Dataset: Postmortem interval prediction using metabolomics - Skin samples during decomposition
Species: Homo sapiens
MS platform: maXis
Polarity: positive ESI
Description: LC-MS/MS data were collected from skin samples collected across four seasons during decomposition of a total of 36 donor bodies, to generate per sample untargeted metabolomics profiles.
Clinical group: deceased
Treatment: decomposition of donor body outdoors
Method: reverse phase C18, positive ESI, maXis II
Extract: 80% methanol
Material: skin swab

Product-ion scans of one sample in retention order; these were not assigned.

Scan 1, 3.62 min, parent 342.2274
# mass | Relative
105.0377 | 109
163.0417 | 102
163.0751 | 1000
164.0797 | 169
198.1501 | 186
242.1664 | 104
293.2117 | 94
311.2216 | 103
340.2055 | 164
342.2231 | 689

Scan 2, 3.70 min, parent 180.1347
# mass | Relative
105.0336 | 127
106.0396 | 97
109.0661 | 54
109.0970 | 67
123.0459 | 53
134.1060 | 65
153.1153 | 63
163.0806 | 73
163.1097 | 62
180.1344 | 1000

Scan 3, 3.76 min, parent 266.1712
# mass | Relative
96.0738 | 31
131.0580 | 34
163.1119 | 31
201.1227 | 29
205.1128 | 34
207.0043 | 29
236.0972 | 31
249.1637 | 42
261.8936 | 38
266.1714 | 1000

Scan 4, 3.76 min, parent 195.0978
# mass | Relative
83.0898 | 108
97.1063 | 124
99.0480 | 141
99.0837 | 77
133.0953 | 152
135.0469 | 103
135.0788 | 108
151.1227 | 152
177.1377 | 87
195.0960 | 1000

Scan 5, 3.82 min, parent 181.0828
# mass | Relative
95.0882 | 630
97.0612 | 589
105.0462 | 987
123.0424 | 630
141.9601 | 1000
157.9753 | 795
162.0854 | 630
164.1114 | 767
166.0227 | 712
175.9760 | 699

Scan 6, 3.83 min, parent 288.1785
# mass | Relative
83.0858 | 55
100.0765 | 53
107.0942 | 53
128.0112 | 49
144.0369 | 55
228.1437 | 87
240.1992 | 52
270.2005 | 70
286.2102 | 57
288.1809 | 1000

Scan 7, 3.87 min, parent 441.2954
# mass | Relative
84.0747 | 102
233.0774 | 1000
236.1615 | 109
397.3040 | 149
421.2839 | 101
422.2983 | 104
439.2072 | 145
439.2365 | 143
439.3134 | 107
441.2956 | 711

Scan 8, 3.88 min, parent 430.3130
# mass | Relative
100.0765 | 159
118.0844 | 940
228.1545 | 80
233.0688 | 98
277.2204 | 83
293.2145 | 76
311.2212 | 73
412.2962 | 163
428.2878 | 238
430.3137 | 1000

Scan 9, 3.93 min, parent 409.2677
# mass | Relative
123.0537 | 32
141.0630 | 61
221.1110 | 31
391.2473 | 56
391.2979 | 43
392.2548 | 31
393.2688 | 37
407.2102 | 104
407.3006 | 52
409.2663 | 1000

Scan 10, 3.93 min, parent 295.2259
# mass | Relative
110.0718 | 227
121.1031 | 274
151.1057 | 230
179.1495 | 237
210.1186 | 308
275.1874 | 286
277.2119 | 1000
278.2095 | 247
279.2469 | 274
293.1587 | 318

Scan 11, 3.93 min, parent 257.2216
# mass | Relative
86.0965 | 80
103.1263 | 116
105.0371 | 94
105.0737 | 73
163.0763 | 681
164.0793 | 125
238.1982 | 78
239.1200 | 99
240.2001 | 92
257.2210 | 1000

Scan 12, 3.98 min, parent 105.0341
# mass | Relative
105.0095 | 107
105.0350 | 1000
105.0697 | 366
105.3707 | 63
105.4460 | 24

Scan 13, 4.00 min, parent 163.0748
# mass | Relative
105.0344 | 371
108.9210 | 14
136.9345 | 14
145.0906 | 48
163.0712 | 1000

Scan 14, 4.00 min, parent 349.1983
# mass | Relative
175.0887 | 48
203.1089 | 36
228.1971 | 194
229.2028 | 61
230.2001 | 39
270.1906 | 33
291.1160 | 41
347.1993 | 72
347.2565 | 36
349.1969 | 1000

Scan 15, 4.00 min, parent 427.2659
# mass | Relative
118.0853 | 209
277.2155 | 92
293.2105 | 69
340.1571 | 92
340.2107 | 195
412.2994 | 104
425.2504 | 286
425.3090 | 174
425.3394 | 82
427.2612 | 1000

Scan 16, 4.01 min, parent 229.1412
# mass | Relative
109.0682 | 157
130.0869 | 147
145.0686 | 147
147.1164 | 135
148.9928 | 165
149.0595 | 181
168.1372 | 209
207.0275 | 183
211.0916 | 344
229.1398 | 1000

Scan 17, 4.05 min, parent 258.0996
# mass | Relative
105.0332 | 857
160.9914 | 285
163.0746 | 1000
164.0758 | 783
179.0033 | 138
197.0066 | 247
209.0719 | 142
215.0217 | 582
240.1275 | 245
258.0984 | 570

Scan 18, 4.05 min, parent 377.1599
# mass | Relative
105.0358 | 150
160.9875 | 333
178.9988 | 86
197.0162 | 105
249.1043 | 112
258.0993 | 1000
259.0935 | 108
277.0746 | 120
295.0835 | 273
313.0891 | 132

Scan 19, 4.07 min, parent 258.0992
# mass | Relative
105.0333 | 803
157.0911 | 312
160.9944 | 348
163.0735 | 1000
164.0760 | 899
184.1193 | 422
212.1687 | 282
215.0269 | 548
240.1326 | 776
240.1916 | 805

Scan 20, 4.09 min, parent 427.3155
# mass | Relative
242.1751 | 142
285.2519 | 396
297.2196 | 157
311.2323 | 708
312.2304 | 162
383.3213 | 963
384.3285 | 267
425.2250 | 167
425.3036 | 260
427.3152 | 1000

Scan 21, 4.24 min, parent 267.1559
# mass | Relative
91.0533 | 81
121.1012 | 42
149.1373 | 48
151.0470 | 43
155.1088 | 40
167.1486 | 47
219.1415 | 45
250.1910 | 48
251.1874 | 51
267.1529 | 1000

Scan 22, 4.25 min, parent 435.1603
# mass | Relative
235.1325 | 53
261.1078 | 36
262.1116 | 23
317.1340 | 24
377.1566 | 61
432.3037 | 23
432.3349 | 20
433.2286 | 19
433.3157 | 21
435.1606 | 1000

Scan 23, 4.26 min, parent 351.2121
# mass | Relative
117.0996 | 31
149.0654 | 55
180.0696 | 30
253.1173 | 31
275.1952 | 32
279.2025 | 34
280.1021 | 31
349.1910 | 212
349.2811 | 327
351.2108 | 1000

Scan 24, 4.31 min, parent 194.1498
# mass | Relative
105.0405 | 289
124.0382 | 573
149.1147 | 360
151.1098 | 350
155.1052 | 320
176.0966 | 340
177.0916 | 325
177.1255 | 472
192.1284 | 274
194.1469 | 1000

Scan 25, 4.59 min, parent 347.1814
# mass | Relative
149.0661 | 136
165.0535 | 292
169.0955 | 51
173.1147 | 66
189.1118 | 54
219.1004 | 49
289.1686 | 66
345.0837 | 50
345.1724 | 97
347.1812 | 1000

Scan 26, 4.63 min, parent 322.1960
# mass | Relative
105.0343 | 40
113.0606 | 30
194.1112 | 44
208.1313 | 185
305.2151 | 29
305.2475 | 31
306.1788 | 79
306.2143 | 53
320.1785 | 41
322.1950 | 1000

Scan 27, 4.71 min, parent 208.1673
# mass | Relative
91.0532 | 30
93.0654 | 36
105.0294 | 33
125.0995 | 42
135.1166 | 43
150.0575 | 30
189.1705 | 36
191.0620 | 36
191.1120 | 41
208.1642 | 1000

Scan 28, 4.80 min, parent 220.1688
# mass | Relative
99.0757 | 49
105.0706 | 174
106.0747 | 107
122.0943 | 99
145.0821 | 46
178.1155 | 56
211.0195 | 29
220.1660 | 1000

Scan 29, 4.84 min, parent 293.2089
# mass | Relative
99.0814 | 83
151.1117 | 127
161.0943 | 79
163.1114 | 109
177.1260 | 298
191.1406 | 84
275.1973 | 520
276.1991 | 158
277.2129 | 153
293.2076 | 1000

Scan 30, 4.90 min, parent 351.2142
# mass | Relative
93.0717 | 50
175.1498 | 74
263.1114 | 54
277.1281 | 95
279.2305 | 49
315.2001 | 91
332.2148 | 48
333.2093 | 75
349.2029 | 278
351.2117 | 1000

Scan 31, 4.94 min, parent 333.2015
# mass | Relative
149.0588 | 135
277.1974 | 11
279.2281 | 19
280.1749 | 11
297.2424 | 12
315.2016 | 17
331.1745 | 25
331.1959 | 34
331.2665 | 13
333.2004 | 1000

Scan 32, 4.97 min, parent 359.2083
# mass | Relative
97.0965 | 350
125.0993 | 331
163.0720 | 966
171.1217 | 338
189.1091 | 774
197.1187 | 411
279.2299 | 464
341.1944 | 949
357.2003 | 365
359.2086 | 1000

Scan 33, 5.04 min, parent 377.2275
# mass | Relative
107.0879 | 73
209.1189 | 52
331.2280 | 61
343.2113 | 56
357.2626 | 52
358.2175 | 62
375.2095 | 216
375.2662 | 111
375.2996 | 66
377.2263 | 1000

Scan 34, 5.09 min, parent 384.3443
# mass | Relative
193.1199 | 40
198.2186 | 841
199.2237 | 150
256.2257 | 81
285.1530 | 54
318.2758 | 43
382.2699 | 127
382.3255 | 35
382.3561 | 45
384.3418 | 1000

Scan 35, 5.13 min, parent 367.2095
# mass | Relative
180.9847 | 60
195.0955 | 110
211.0934 | 57
223.0948 | 198
249.1061 | 179
251.1227 | 52
365.1353 | 927
365.2451 | 61
365.3180 | 94
367.2079 | 1000

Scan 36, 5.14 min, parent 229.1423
# mass | Relative
113.0449 | 229
146.1120 | 286
155.1033 | 279
164.1048 | 221
186.1844 | 294
200.1428 | 305
200.1974 | 981
201.2003 | 256
207.0267 | 248
229.1391 | 1000

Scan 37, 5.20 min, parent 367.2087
# mass | Relative
177.0816 | 68
195.0983 | 465
196.0994 | 72
211.0927 | 118
223.0907 | 93
249.1089 | 86
365.1323 | 1000
365.2059 | 115
365.3222 | 151
367.2070 | 831

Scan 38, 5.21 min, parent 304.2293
# mass | Relative
212.2363 | 158
240.2294 | 1000
241.2279 | 292
244.1626 | 217
262.1721 | 176
269.2103 | 167
285.1706 | 160
287.1606 | 224
302.1678 | 164
302.2234 | 183

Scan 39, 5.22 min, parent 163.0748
# mass | Relative
89.0610 | 64
101.0994 | 30
101.1352 | 22
105.0320 | 261
106.0314 | 44
107.0725 | 116
147.1163 | 37
161.0200 | 29
163.0733 | 1000

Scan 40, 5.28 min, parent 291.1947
# mass | Relative
85.0643 | 563
95.0498 | 1000
120.0823 | 557
137.0969 | 601
162.0917 | 608
175.1098 | 557
272.1802 | 772
273.1240 | 582
275.1989 | 810
289.1970 | 823

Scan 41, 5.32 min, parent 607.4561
# mass | Relative
161.1334 | 82
173.1164 | 97
189.1107 | 178
195.1376 | 180
213.1477 | 167
277.2151 | 796
278.2131 | 139
295.2241 | 1000
296.2288 | 252
335.2166 | 172

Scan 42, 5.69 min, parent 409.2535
# mass | Relative
169.0435 | 92
188.0251 | 88
255.1194 | 122
269.1349 | 193
321.1667 | 360
391.2423 | 212
392.2520 | 88
407.2363 | 82
407.2701 | 55
409.2536 | 1000

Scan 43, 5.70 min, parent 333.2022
# mass | Relative
105.0334 | 59
149.0564 | 590
150.0464 | 56
150.0666 | 88
177.0726 | 52
287.1411 | 47
316.2639 | 42
317.2102 | 40
331.1890 | 84
333.2007 | 1000

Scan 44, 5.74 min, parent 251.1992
# mass | Relative
97.1053 | 150
109.1039 | 145
125.0976 | 359
135.1189 | 183
157.1278 | 160
191.1711 | 145
205.1750 | 253
233.1775 | 231
235.2098 | 393
251.1954 | 1000

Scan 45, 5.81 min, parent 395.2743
# mass | Relative
105.0326 | 15
179.1769 | 15
195.1185 | 16
279.2431 | 20
303.2282 | 33
305.2075 | 14
362.3036 | 16
393.1685 | 16
393.2549 | 80
395.2737 | 1000

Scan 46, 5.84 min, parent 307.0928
# mass | Relative
93.0726 | 37
163.0747 | 309
175.1049 | 40
184.1344 | 59
189.0544 | 35
277.1806 | 43
277.2198 | 43
291.1939 | 48
305.2053 | 37
307.0901 | 1000

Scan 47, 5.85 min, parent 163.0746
# mass | Relative
105.0290 | 144
105.0657 | 64
106.0324 | 44
107.0498 | 23
121.0982 | 28
135.0298 | 33
163.0731 | 1000

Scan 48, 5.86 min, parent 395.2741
# mass | Relative
121.0664 | 63
166.1170 | 43
191.1786 | 53
224.1860 | 70
224.2072 | 38
352.2026 | 48
378.2812 | 39
393.2307 | 113
393.2658 | 167
395.2730 | 1000

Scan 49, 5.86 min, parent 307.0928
# mass | Relative
95.0889 | 119
109.0725 | 97
149.0593 | 178
179.0639 | 191
192.1443 | 96
195.1038 | 145
261.2083 | 112
288.2031 | 140
305.2466 | 197
307.0908 | 1000

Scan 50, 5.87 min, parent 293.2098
# mass | Relative
95.0848 | 159
99.0792 | 156
121.0963 | 162
125.0953 | 172
173.1356 | 166
275.1971 | 883
277.1738 | 166
277.2149 | 772
291.1918 | 582
293.2058 | 1000

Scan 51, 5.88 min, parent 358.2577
# mass | Relative
102.0562 | 354
130.0501 | 661
148.0596 | 1000
149.0616 | 154
178.1625 | 54
211.2004 | 82
338.2709 | 85
340.2477 | 78
340.3264 | 55
358.2545 | 950

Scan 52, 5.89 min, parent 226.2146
# mass | Relative
95.0868 | 167
135.1181 | 244
147.1072 | 157
184.1801 | 139
191.1777 | 154
207.1744 | 114
209.1553 | 247
210.1912 | 120
226.2137 | 1000

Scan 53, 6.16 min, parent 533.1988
# mass | Relative
105.0319 | 413
133.0847 | 227
163.0718 | 846
221.1333 | 235
362.1202 | 1000
399.1125 | 487
503.1346 | 572
504.1391 | 265
521.1251 | 215
522.1567 | 266

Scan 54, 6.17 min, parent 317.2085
# mass | Relative
105.0335 | 75
123.1112 | 37
128.1537 | 40
149.0595 | 916
150.0637 | 225
181.1572 | 45
191.1696 | 47
273.1357 | 44
279.2443 | 54
317.2073 | 1000

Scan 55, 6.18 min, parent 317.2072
# mass | Relative
83.0875 | 18
105.0340 | 22
149.0595 | 159
150.0560 | 21
175.1455 | 12
227.0530 | 10
238.1769 | 9
277.2197 | 11
279.2384 | 16
317.2074 | 1000

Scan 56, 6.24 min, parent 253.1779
# mass | Relative
95.0885 | 70
97.0654 | 119
100.1002 | 75
139.1122 | 66
151.1478 | 75
155.0967 | 73
195.1137 | 81
226.1762 | 68
234.1495 | 85
253.1766 | 1000

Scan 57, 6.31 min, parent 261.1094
# mass | Relative
95.0818 | 14
107.0878 | 14
109.1003 | 24
139.1158 | 21
163.1517 | 19
164.1411 | 14
171.0820 | 16
176.1409 | 17
245.2055 | 29
261.1091 | 1000

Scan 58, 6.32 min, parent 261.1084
# mass | Relative
96.0907 | 17
109.1151 | 18
163.0647 | 23
177.1346 | 23
181.1459 | 30
191.1943 | 21
234.2150 | 17
243.2165 | 19
245.2260 | 33
261.1079 | 1000

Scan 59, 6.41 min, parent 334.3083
# mass | Relative
93.0732 | 176
95.0829 | 158
149.0431 | 139
149.0588 | 308
163.1187 | 119
247.1921 | 171
252.2400 | 119
261.2160 | 130
316.1089 | 116
334.3096 | 1000

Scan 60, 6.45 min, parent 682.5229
# mass | Relative
102.0547 | 34
130.0499 | 127
148.0601 | 195
239.2351 | 35
295.2235 | 41
337.1053 | 37
365.1323 | 108
386.2877 | 1000
387.2933 | 200
388.2932 | 31
